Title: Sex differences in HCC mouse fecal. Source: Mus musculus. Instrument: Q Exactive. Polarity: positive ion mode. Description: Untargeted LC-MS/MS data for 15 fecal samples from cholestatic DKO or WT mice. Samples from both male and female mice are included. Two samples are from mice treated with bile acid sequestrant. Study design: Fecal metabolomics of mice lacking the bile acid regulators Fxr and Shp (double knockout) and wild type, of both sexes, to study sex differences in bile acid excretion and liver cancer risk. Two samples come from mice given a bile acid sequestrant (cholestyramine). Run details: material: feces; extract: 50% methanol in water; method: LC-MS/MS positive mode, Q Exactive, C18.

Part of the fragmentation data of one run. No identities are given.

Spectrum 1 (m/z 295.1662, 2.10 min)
{"msms": {"136.0759": 100, "278.1139": 45, "260.1033": 22, "295.1656": 17, "120.0445": 10, "119.0494": 5, "91.0544": 4, "86.0966": 3, "121.0651": 2, "249.1613": 2, "96.0446": 2, "247.1083": 2}}

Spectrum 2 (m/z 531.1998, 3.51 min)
{"msms": {"142.9387": 100, "531.2005": 94, "411.2511": 40}}

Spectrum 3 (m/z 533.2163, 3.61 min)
{"msms": {"142.9388": 100, "533.2172": 21, "413.2665": 14}}

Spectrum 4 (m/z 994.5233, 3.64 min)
{"msms": {"355.2636": 100, "373.2742": 79, "408.3114": 10, "337.2530": 5, "391.2849": 3, "319.2424": 3, "213.1641": 3, "426.3219": 3, "313.2164": 3, "241.1952": 3, "245.1538": 2, "227.1796": 2}}

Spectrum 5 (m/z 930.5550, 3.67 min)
{"msms": {"355.2638": 100, "373.2744": 75, "353.2478": 38, "389.2694": 33, "371.2589": 32, "408.3123": 8, "337.2538": 4, "425.2897": 4, "245.1547": 4, "335.2364": 4, "213.1637": 4, "319.2429": 3, "391.2876": 3, "313.2170": 3}}

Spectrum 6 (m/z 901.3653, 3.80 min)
{"msms": {"901.3639": 100, "447.2419": 29, "465.2535": 14, "429.2331": 11, "435.4975": 5, "803.7670": 5, "195.8630": 5, "678.0740": 5, "141.9764": 5}}

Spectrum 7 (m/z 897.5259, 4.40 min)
{"msms": {"489.2363": 100, "80.9481": 55, "453.2592": 44, "431.2751": 8}}

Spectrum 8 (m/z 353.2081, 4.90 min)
{"msms": {"335.1901": 100, "213.0796": 58, "351.1848": 27, "231.0897": 13, "190.2361": 11, "174.0903": 10}}

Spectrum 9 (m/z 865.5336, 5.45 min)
{"msms": {"473.2412": 100, "80.9481": 84, "437.2646": 43, "415.2823": 3}}

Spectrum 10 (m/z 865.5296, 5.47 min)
{"msms": {"473.2413": 100, "80.9481": 84, "437.2645": 42, "415.2796": 3}}

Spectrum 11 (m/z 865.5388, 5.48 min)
{"msms": {"473.2412": 100, "80.9481": 90, "437.2643": 45, "415.2812": 3}}

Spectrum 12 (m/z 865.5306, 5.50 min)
{"msms": {"473.2413": 100, "80.9481": 87, "437.2643": 44, "415.2825": 2}}
